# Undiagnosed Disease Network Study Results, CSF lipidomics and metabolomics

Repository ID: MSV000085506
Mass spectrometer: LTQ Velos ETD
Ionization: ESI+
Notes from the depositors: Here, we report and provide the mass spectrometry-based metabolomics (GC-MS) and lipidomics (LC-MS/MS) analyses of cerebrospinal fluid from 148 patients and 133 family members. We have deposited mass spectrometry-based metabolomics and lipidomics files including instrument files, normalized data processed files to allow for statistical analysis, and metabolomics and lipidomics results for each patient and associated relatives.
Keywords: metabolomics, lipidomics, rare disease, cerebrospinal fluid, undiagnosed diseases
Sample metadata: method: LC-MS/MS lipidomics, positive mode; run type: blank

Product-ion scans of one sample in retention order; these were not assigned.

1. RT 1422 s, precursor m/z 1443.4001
# TOP (50-100%)
1408.095
# HIGH (15-50%)
1406.995; 429.104; 355.063
# MID (4-15%)
430.126; 503.186; 341.084; 356.158; 324.944; 504.094; 445.117; 327.055; 1408.787; 1393.075

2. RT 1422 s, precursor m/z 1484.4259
# TOP (50-100%)
1425.343; 1467.967; 1197.020
# HIGH (15-50%)
1354.973; 1038.130; 1052.790; 442.387; 1315.387; 1136.650; 1369.315; 1420.841; 812.878; 1400.693; 1021.102

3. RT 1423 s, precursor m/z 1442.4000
# TOP (50-100%)
1407.426
# HIGH (15-50%)
429.013; 355.118; 1406.815; 503.030; 1405.536
# MID (4-15%)
325.057; 341.047; 415.106; 1111.211; 519.107; 1335.395; 1390.490; 1054.148

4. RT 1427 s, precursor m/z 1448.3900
# TOP (50-100%)
527.974; 818.822; 875.564; 389.000; 967.243; 1200.452; 578.953; 1119.887; 182.065; 1440.408; 812.771; 684.132; 252.283; 98.129

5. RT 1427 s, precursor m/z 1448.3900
# TOP (50-100%)
1412.633; 432.096; 1413.378
# HIGH (15-50%)
1397.032; 1439.439; 358.021; 356.936; 1433.971; 1375.188; 921.839; 430.295; 326.785; 1380.947; 874.893

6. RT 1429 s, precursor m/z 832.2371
# TOP (50-100%)
355.069; 221.084; 281.051
# HIGH (15-50%)
299.061; 149.045; 341.017; 415.036; 285.009; 359.028; 225.043; 400.983
# MID (4-15%)
239.095; 147.065; 266.998

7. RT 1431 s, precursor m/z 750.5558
# TOP (50-100%)
732.519; 663.470; 715.557; 733.483
# HIGH (15-50%)
731.549; 665.433; 692.439; 741.218; 689.839; 664.766; 690.497; 687.608; 723.578; 693.556

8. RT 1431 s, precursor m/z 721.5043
# TOP (50-100%)
371.161; 357.149; 372.162; 549.314; 661.441
# HIGH (15-50%)
181.083; 109.101; 195.100; 667.478; 409.006; 605.382; 673.677; 528.790; 479.444

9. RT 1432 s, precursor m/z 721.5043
# TOP (50-100%)
721.496
# HIGH (15-50%)
703.679; 661.576; 702.629
# MID (4-15%)
704.617; 685.633; 636.414; 663.720; 694.519; 591.359; 662.728; 505.408; 633.507; 589.482

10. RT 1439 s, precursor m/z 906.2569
# TOP (50-100%)
355.069; 341.017; 221.084; 359.028; 281.051
# HIGH (15-50%)
149.045; 299.061; 225.042; 429.088; 285.009; 415.036; 400.984; 239.095; 147.065

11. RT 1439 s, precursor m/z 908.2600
# TOP (50-100%)
355.069; 221.084; 341.017; 149.045; 281.051; 359.028; 225.042; 357.067
# HIGH (15-50%)
356.070; 343.015; 342.017; 299.061; 285.009; 361.025

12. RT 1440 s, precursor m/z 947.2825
# TOP (50-100%)
929.202; 886.938
# HIGH (15-50%)
911.425; 885.876
# MID (4-15%)
930.209; 856.519; 912.302; 930.831; 437.322; 646.792; 900.786; 529.358; 857.765; 472.266

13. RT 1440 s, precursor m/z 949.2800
# TOP (50-100%)
931.620
# HIGH (15-50%)
932.696; 930.554; 863.781; 887.689; 828.801; 928.377
# MID (4-15%)
890.900; 907.521; 609.107; 889.760; 698.606; 883.886; 644.411

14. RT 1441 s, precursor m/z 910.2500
# TOP (50-100%)
357.067; 221.084; 343.015; 149.044; 341.016; 355.070; 356.070; 225.043
# HIGH (15-50%)
342.017; 361.026; 283.048; 281.051; 223.080; 359.030

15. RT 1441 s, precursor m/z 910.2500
# TOP (50-100%)
431.073
# HIGH (15-50%)
357.097; 430.107; 432.100; 429.116; 433.099; 355.075; 356.123; 343.076; 358.111
# MID (4-15%)
341.009; 342.040; 344.107; 359.102

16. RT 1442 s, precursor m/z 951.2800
# TOP (50-100%)
933.746; 932.801; 935.300
# HIGH (15-50%)
837.802; 465.432; 907.917; 866.762; 897.814; 587.522; 915.810; 371.191; 761.589; 611.382; 459.359

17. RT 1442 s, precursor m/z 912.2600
# TOP (50-100%)
357.067; 896.193; 343.015; 897.193; 221.085

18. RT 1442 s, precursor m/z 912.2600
# TOP (50-100%)
431.041; 433.010; 432.039; 357.024
# HIGH (15-50%)
430.055; 358.018; 433.994; 342.963; 359.006; 355.997; 429.038; 344.945; 355.007; 343.967

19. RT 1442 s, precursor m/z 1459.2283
# TOP (50-100%)
1427.048; 1248.927; 1234.909; 1353.057; 1322.808
# HIGH (15-50%)
1411.297; 1360.408; 1112.744; 1146.811; 1069.872; 1430.899; 1425.241; 1336.824; 1410.201

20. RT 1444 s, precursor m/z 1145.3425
# TOP (50-100%)
354.981; 355.985; 1128.215; 520.097; 371.060; 431.097; 447.097
# HIGH (15-50%)
429.040; 250.966; 503.032; 357.080; 446.174; 325.008; 327.182

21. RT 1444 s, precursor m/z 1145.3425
# TOP (50-100%)
371.136; 430.152; 355.121; 372.159; 429.160
# HIGH (15-50%)
325.061; 446.229; 341.986; 341.051; 445.124; 1108.919; 924.462; 840.931; 1127.636

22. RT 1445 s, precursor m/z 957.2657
# TOP (50-100%)
939.805; 910.694; 938.829; 911.622; 897.897
# HIGH (15-50%)
896.978; 869.750; 899.818; 894.677; 896.270; 754.058; 883.757
# MID (4-15%)
912.952; 920.933

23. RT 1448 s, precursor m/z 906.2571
# TOP (50-100%)
355.069; 341.017; 221.084; 281.050; 359.027
# HIGH (15-50%)
149.044; 429.087; 299.060; 225.042; 285.009; 239.094; 400.983; 415.036; 266.998

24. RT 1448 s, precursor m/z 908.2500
# TOP (50-100%)
355.069; 221.084; 341.017; 149.044; 359.028; 281.050; 357.067; 225.042
# HIGH (15-50%)
356.069; 343.015; 299.061; 285.009; 361.026; 342.018

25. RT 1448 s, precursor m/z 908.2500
# TOP (50-100%)
429.023; 431.015; 430.033; 354.971
# HIGH (15-50%)
355.994; 356.973; 340.987; 343.045; 281.002
# MID (4-15%)
342.025; 891.199; 267.028; 503.012; 505.096

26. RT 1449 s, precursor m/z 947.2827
# TOP (50-100%)
928.745; 929.637; 887.655; 911.847; 862.526
# HIGH (15-50%)
910.867; 785.201; 903.838; 817.608; 744.766; 475.276; 930.612; 906.821; 914.389

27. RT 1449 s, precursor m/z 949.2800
# TOP (50-100%)
931.903; 891.575; 863.992; 864.618; 895.895
# HIGH (15-50%)
680.149; 888.929; 720.610; 852.971; 385.281; 932.573; 327.271; 911.938; 505.382

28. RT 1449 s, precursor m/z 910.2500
# TOP (50-100%)
357.067; 221.084; 343.014; 149.044; 341.017; 355.070; 356.070; 361.025; 283.048
# HIGH (15-50%)
281.051; 342.018; 225.042; 359.032; 222.084

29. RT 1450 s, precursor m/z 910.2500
# TOP (50-100%)
431.074
# HIGH (15-50%)
433.097; 357.042; 432.069; 429.091; 430.084; 355.054; 343.085; 358.098; 356.038; 342.048
# MID (4-15%)
341.016; 359.034; 892.876

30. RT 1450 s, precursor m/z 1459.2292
# TOP (50-100%)
1322.969; 1411.259; 1337.259
# HIGH (15-50%)
1234.993; 1248.966; 1427.133; 1410.492
# MID (4-15%)
1161.132; 493.408; 400.953; 1146.859; 1285.867; 1353.096; 1159.969

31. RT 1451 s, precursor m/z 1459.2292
# TOP (50-100%)
1336.053; 1322.026; 1410.020
# HIGH (15-50%)
1248.151; 1233.910; 1352.157; 1335.153; 1426.152
# MID (4-15%)
1321.133; 1247.397; 1424.331; 1160.056; 1262.165; 1442.155

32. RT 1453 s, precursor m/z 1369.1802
# TOP (50-100%)
1337.001
# HIGH (15-50%)
1248.780; 1336.340
# LOW (0-4%)
1337.718; 1352.910; 1161.011; 1115.038; 1262.992; 1175.031

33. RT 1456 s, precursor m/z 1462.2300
# TOP (50-100%)
1413.003; 1339.179; 1236.938; 1251.077
# HIGH (15-50%)
1325.069; 1427.107; 1249.971; 1316.039; 1236.108; 1162.800; 1428.957; 1401.876; 1249.042; 1377.056

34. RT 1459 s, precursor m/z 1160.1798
# TOP (50-100%)
1072.742
# HIGH (15-50%)
1143.872; 1115.062; 997.474; 1100.936; 1143.167; 1117.306; 1086.848; 1142.230; 671.132; 1137.654; 1031.438; 984.903; 1076.529

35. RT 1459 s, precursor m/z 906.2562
# TOP (50-100%)
355.069; 341.017; 221.084; 281.051; 359.028
# HIGH (15-50%)
149.045; 225.042; 299.061; 429.088; 285.009; 415.036; 239.095; 266.998; 400.984

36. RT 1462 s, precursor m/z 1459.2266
# TOP (50-100%)
1322.797; 1425.055; 1411.026; 1249.168; 1337.089
# HIGH (15-50%)
1234.947; 1427.101; 1160.844; 1425.828; 1409.470; 1323.455; 1234.338; 1101.149; 1194.201

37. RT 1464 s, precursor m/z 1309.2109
# TOP (50-100%)
1275.872
# HIGH (15-50%)
1187.760
# MID (4-15%)
1292.153; 1099.950; 1114.026
# LOW (0-4%)
1291.439; 1025.923; 1202.006

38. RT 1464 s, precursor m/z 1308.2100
# TOP (50-100%)
1274.965
# HIGH (15-50%)
1186.933
# MID (4-15%)
1291.145; 1098.940; 1112.931; 1290.411; 1200.945
# LOW (0-4%)
1275.707; 1273.446; 1010.893

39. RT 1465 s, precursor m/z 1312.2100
# TOP (50-100%)
1279.081
# HIGH (15-50%)
1191.025; 1278.396; 1295.015
# MID (4-15%)
1103.051; 1190.018; 1117.068
# LOW (0-4%)
1189.015; 1102.123; 1116.125; 1204.393; 1028.842

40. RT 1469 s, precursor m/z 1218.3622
# TOP (50-100%)
355.077; 371.144; 445.162; 429.149
# HIGH (15-50%)
281.026; 341.008; 1201.010; 429.970; 1202.203; 356.039; 445.975; 341.990; 324.893; 1087.778

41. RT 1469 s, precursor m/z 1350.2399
# TOP (50-100%)
1333.706
# HIGH (15-50%)
1264.381; 1038.457; 1051.463; 1266.542; 1040.033; 1309.894; 1159.215
# MID (4-15%)
1262.443; 1244.669; 1296.669; 1058.798; 1291.229; 1166.222

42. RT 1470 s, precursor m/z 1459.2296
# TOP (50-100%)
1336.100; 1335.214; 1322.039
# HIGH (15-50%)
1410.030; 1352.061; 1233.961; 1424.187; 1248.030; 1262.084
# MID (4-15%)
1426.164; 1423.420; 1321.017; 1159.972; 1174.021

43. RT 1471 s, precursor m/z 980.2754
# TOP (50-100%)
281.051; 341.017; 221.084; 355.069; 149.045; 299.061; 359.028
# HIGH (15-50%)
225.042; 415.036; 285.009; 147.065; 239.094; 429.088; 207.032

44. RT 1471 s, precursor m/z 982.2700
# TOP (50-100%)
281.051; 221.084; 149.044; 341.016; 355.069; 225.043; 299.061; 359.028
# HIGH (15-50%)
415.036; 343.016; 285.009; 342.018; 283.047; 147.065

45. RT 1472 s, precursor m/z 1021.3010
# TOP (50-100%)
1003.760; 1002.946; 986.972
# HIGH (15-50%)
969.135; 975.199; 831.740; 931.793; 867.967; 936.645; 790.783; 812.780; 263.088; 929.026; 961.163

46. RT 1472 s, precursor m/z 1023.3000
# TOP (50-100%)
994.700; 935.988
# HIGH (15-50%)
1005.774; 908.451; 978.136; 964.941; 938.362
# MID (4-15%)
350.238; 499.320

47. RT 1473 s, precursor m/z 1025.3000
# TOP (50-100%)
1006.864; 936.952; 922.685; 963.947
# HIGH (15-50%)
950.905; 1007.882; 829.790; 855.796; 923.883; 943.635; 964.753; 967.915; 979.803; 939.775

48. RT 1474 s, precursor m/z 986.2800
# TOP (50-100%)
431.024; 283.001; 433.024; 431.989; 507.039; 505.065; 506.037; 356.995
# HIGH (15-50%)
281.004; 282.021; 430.047; 342.943; 283.976; 429.014

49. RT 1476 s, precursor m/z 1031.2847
# TOP (50-100%)
1013.732; 999.873; 983.810; 1014.664
# HIGH (15-50%)
943.922; 971.542; 972.304; 1016.034; 699.645; 958.584; 940.927; 1010.509; 941.765; 1004.822

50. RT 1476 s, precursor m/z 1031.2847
# TOP (50-100%)
1013.954; 1012.825; 970.988
# HIGH (15-50%)
971.882; 848.719; 925.909; 613.458; 984.953; 973.643; 699.543; 785.308; 988.624; 813.832; 946.483

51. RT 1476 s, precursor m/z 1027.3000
# TOP (50-100%)
967.682; 1008.935; 997.807; 1009.912
# HIGH (15-50%)
938.922; 966.655; 996.871; 839.615; 781.802; 965.778; 503.276; 340.894; 785.560; 583.500

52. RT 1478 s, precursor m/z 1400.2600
# TOP (50-100%)
1277.098
# HIGH (15-50%)
1188.997; 1292.989; 1276.367; 1351.087; 1365.012; 1262.993; 1366.932
# MID (4-15%)
1275.104; 1292.144; 1188.157; 1101.016; 1115.053; 1262.153

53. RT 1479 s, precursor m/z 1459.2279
# TOP (50-100%)
1322.696; 1425.167; 1190.913; 1411.182; 1400.324; 1442.484; 1337.010; 820.926; 1251.110; 1441.526
# HIGH (15-50%)
549.493; 1370.983; 1369.793; 1387.991

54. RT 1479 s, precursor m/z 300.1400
# TOP (50-100%)
283.198; 282.309
# HIGH (15-50%)
254.180; 245.114; 268.045; 207.002; 241.180
# MID (4-15%)
247.139; 99.116; 228.062; 209.241; 199.220; 168.056; 130.997

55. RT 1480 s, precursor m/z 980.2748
# TOP (50-100%)
281.051; 341.017; 221.084; 355.069; 149.045; 299.061; 359.027
# HIGH (15-50%)
225.043; 415.037; 239.094; 285.008; 266.998; 429.087; 207.032

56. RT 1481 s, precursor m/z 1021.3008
# TOP (50-100%)
1003.934
# HIGH (15-50%)
1004.820; 937.700; 932.402; 963.086; 915.825; 933.885; 960.207; 977.909; 501.295; 963.871; 984.365; 716.465; 922.024

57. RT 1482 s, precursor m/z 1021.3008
# TOP (50-100%)
1003.650; 1002.807
# HIGH (15-50%)
936.585; 962.379; 816.001; 781.771; 977.667; 902.875; 934.012; 998.621; 1004.505; 790.956; 991.108; 631.680

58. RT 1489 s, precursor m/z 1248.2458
# TOP (50-100%)
1216.054
# HIGH (15-50%)
1128.031; 1215.183; 1232.116; 1039.857
# MID (4-15%)
1142.158; 1054.078; 1231.238; 1127.142; 965.992
# LOW (0-4%)
1053.259; 1141.348; 1200.269; 1160.905

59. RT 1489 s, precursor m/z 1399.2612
# TOP (50-100%)
1277.079
# HIGH (15-50%)
1275.875; 1188.982; 1262.920; 1350.922; 1100.948; 1293.061; 1292.205
# MID (4-15%)
1365.126; 1364.373; 1278.632; 1187.856; 1382.023; 1099.060

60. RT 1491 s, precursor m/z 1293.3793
# TOP (50-100%)
355.090; 445.023; 371.054; 429.054; 1276.247; 356.039
# HIGH (15-50%)
341.008; 281.087; 1234.160; 1042.895; 372.176; 1041.908; 325.008; 446.130

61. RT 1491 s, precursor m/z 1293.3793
# TOP (50-100%)
371.128; 355.015; 444.990; 429.067; 341.034; 446.072
# HIGH (15-50%)
1275.152; 430.066; 519.240; 356.165; 372.065; 1059.857; 358.897; 503.164

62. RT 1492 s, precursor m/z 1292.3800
# TOP (50-100%)
445.155; 429.153; 371.090; 355.131; 341.073; 1273.913; 1274.881; 1232.277
# HIGH (15-50%)
281.122; 503.166; 325.050; 267.122; 1233.004; 1204.539

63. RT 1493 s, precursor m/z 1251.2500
# TOP (50-100%)
1218.039
# HIGH (15-50%)
1130.035; 1234.076
# MID (4-15%)
1232.931; 1144.084; 1056.056; 1216.896; 1162.960; 1129.012; 1041.204
# LOW (0-4%)
1042.177; 1191.184; 1193.117; 1054.723

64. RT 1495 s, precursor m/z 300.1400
# TOP (50-100%)
282.297; 283.182
# HIGH (15-50%)
166.082; 263.986; 271.229
# MID (4-15%)
254.288; 240.043; 136.053; 181.088; 265.046; 236.171; 205.042; 241.992; 151.971

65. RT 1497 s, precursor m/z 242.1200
# TOP (50-100%)
182.065; 224.177; 225.238
# HIGH (15-50%)
200.103; 169.109; 196.062
# MID (4-15%)
184.195; 142.168; 214.242; 112.084; 154.195; 156.200; 100.088; 160.113

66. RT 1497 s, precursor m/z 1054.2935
# TOP (50-100%)
221.084; 355.069; 281.051; 149.045; 341.017; 299.061; 225.043
# HIGH (15-50%)
356.070; 359.028; 285.009; 282.051; 415.036; 342.017; 239.094

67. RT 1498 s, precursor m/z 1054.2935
# TOP (50-100%)
355.069; 281.051; 221.084; 341.017; 149.045; 299.061; 225.042
# HIGH (15-50%)
359.028; 415.036; 285.009; 239.095; 266.998; 400.984; 207.032

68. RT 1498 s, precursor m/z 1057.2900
# TOP (50-100%)
221.084; 149.045; 281.051; 355.069; 341.017; 225.042; 299.061; 356.069
# HIGH (15-50%)
357.067; 282.051; 222.085; 147.065; 342.017; 359.027

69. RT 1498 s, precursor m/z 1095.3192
# TOP (50-100%)
1077.938; 823.954; 1039.135; 1010.991; 470.403; 550.192; 1079.245
# HIGH (15-50%)
1041.769; 867.583; 1053.083; 1078.590; 1035.001; 677.550; 1063.755

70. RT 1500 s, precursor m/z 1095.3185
# TOP (50-100%)
1076.899; 1075.800; 1038.029; 1078.547; 1010.150; 1048.726; 951.998; 938.172; 1077.710
# HIGH (15-50%)
1006.828; 960.935; 575.471; 1035.960; 982.021

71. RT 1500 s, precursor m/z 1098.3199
# TOP (50-100%)
1038.928; 912.017; 671.633; 847.704; 1019.973; 982.786; 1062.246; 1074.748; 707.545; 763.691
# HIGH (15-50%)
995.045; 1079.943; 866.001; 1040.004

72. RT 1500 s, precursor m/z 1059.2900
# TOP (50-100%)
149.045; 221.084; 357.067; 281.051; 283.047; 356.070; 225.042; 355.070; 299.061; 282.051; 222.084; 343.016
# HIGH (15-50%)
301.058; 341.017

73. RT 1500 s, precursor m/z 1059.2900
# TOP (50-100%)
357.046; 355.041; 356.040; 358.023; 431.057
# HIGH (15-50%)
281.032; 283.029; 505.087; 430.041; 506.065; 432.129; 359.028; 282.059; 429.020

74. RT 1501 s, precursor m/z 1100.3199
# TOP (50-100%)
1081.739; 1083.029; 1039.928; 1040.889
# HIGH (15-50%)
868.175; 939.522; 1055.917; 1064.271; 1042.014; 956.035; 1011.953; 603.604; 761.435; 340.873

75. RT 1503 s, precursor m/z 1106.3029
# TOP (50-100%)
1074.859; 1088.842
# HIGH (15-50%)
1089.979; 1049.871
# MID (4-15%)
975.355; 1045.108; 1053.738; 950.622; 1048.085; 1047.276; 1009.711; 1076.759; 1019.973; 993.039

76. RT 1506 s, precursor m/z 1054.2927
# TOP (50-100%)
221.084; 281.051; 355.069; 149.045; 341.017; 299.061
# HIGH (15-50%)
225.042; 356.068; 359.028; 285.009; 342.018; 282.050; 415.036; 239.095

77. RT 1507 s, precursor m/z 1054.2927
# TOP (50-100%)
355.069; 281.050; 221.084; 341.017; 299.061; 149.045
# HIGH (15-50%)
359.027; 225.042; 415.036; 285.009; 239.094; 147.065; 400.983; 266.999

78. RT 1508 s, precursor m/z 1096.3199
# TOP (50-100%)
1038.067; 1078.196; 1079.096; 1036.851; 977.859; 1080.175
# HIGH (15-50%)
1067.946; 1075.057; 1061.766; 1007.104; 1052.888; 1061.096; 1076.897; 631.682

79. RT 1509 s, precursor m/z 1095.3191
# TOP (50-100%)
1078.005; 1078.914; 1036.023; 1008.145
# HIGH (15-50%)
1011.797; 1037.056; 1075.904; 1059.988; 1077.212; 1035.290; 812.120; 967.980; 1064.510; 1033.983

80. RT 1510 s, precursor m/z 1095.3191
# TOP (50-100%)
1076.934; 1077.947
# HIGH (15-50%)
1036.024; 1034.023; 1034.970; 1037.870
# MID (4-15%)
1021.956; 1036.979; 1074.724; 1076.025; 1059.708; 981.951; 1033.318; 817.764

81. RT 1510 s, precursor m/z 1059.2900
# TOP (50-100%)
149.044; 221.084; 281.050; 283.048; 343.017; 225.042; 355.068; 358.067; 357.065
# HIGH (15-50%)
282.050; 223.080; 300.063; 222.086; 361.027

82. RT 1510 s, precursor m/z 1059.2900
# TOP (50-100%)
357.007; 354.953; 355.954; 357.972
# HIGH (15-50%)
281.007; 1040.817; 430.969; 431.982; 281.953; 505.084; 429.978; 282.959; 359.052; 506.087

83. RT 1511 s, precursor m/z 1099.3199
# TOP (50-100%)
1080.936; 1038.892
# HIGH (15-50%)
1081.895; 1039.635; 967.838; 1010.784; 1040.555
# MID (4-15%)
1014.585; 1063.835; 475.582; 613.909; 876.927; 1023.726; 739.539

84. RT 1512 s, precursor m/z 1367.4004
# TOP (50-100%)
341.081; 355.122; 1350.323; 431.067; 371.093; 343.006; 429.141; 503.310; 372.077; 445.041
# HIGH (15-50%)
447.185; 1308.284; 1349.658; 1296.252

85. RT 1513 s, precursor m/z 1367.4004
# TOP (50-100%)
354.928; 445.081; 429.068; 371.077; 340.973
# HIGH (15-50%)
446.073; 324.997; 356.031; 341.961; 1349.805; 430.144; 1348.819; 1303.369; 281.004

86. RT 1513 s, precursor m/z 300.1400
# TOP (50-100%)
283.329
# HIGH (15-50%)
240.271; 123.029; 262.088; 281.146; 223.084; 209.212; 111.083
# MID (4-15%)
227.017; 67.023; 112.032; 183.854; 258.129; 127.147

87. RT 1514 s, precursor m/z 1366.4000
# TOP (50-100%)
1347.878; 429.095; 355.096; 445.076
# HIGH (15-50%)
371.005; 340.997; 1348.968; 1322.321; 1305.888; 1110.519
# MID (4-15%)
1307.039; 1178.008; 324.876; 1018.017

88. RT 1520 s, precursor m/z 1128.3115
# TOP (50-100%)
221.084; 281.051; 355.069; 341.017; 149.045; 225.042; 299.061; 359.028
# HIGH (15-50%)
285.009; 356.070; 342.018; 266.999; 207.032; 239.095

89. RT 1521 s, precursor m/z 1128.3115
# TOP (50-100%)
355.069; 221.084; 281.051; 341.017; 149.045; 225.042; 299.061; 359.028
# HIGH (15-50%)
285.009; 266.998; 415.036; 400.983; 239.095; 429.088

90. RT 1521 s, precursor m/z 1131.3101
# TOP (50-100%)
355.015; 429.027; 430.035; 431.017; 356.027; 357.017
# HIGH (15-50%)
340.977; 280.989; 431.992; 341.972; 505.037; 504.046; 342.958; 281.981

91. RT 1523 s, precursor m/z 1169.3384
# TOP (50-100%)
788.346; 1141.631; 1143.487; 1126.704; 1116.616; 853.891; 1135.399; 979.830
# HIGH (15-50%)
1054.484; 1151.954
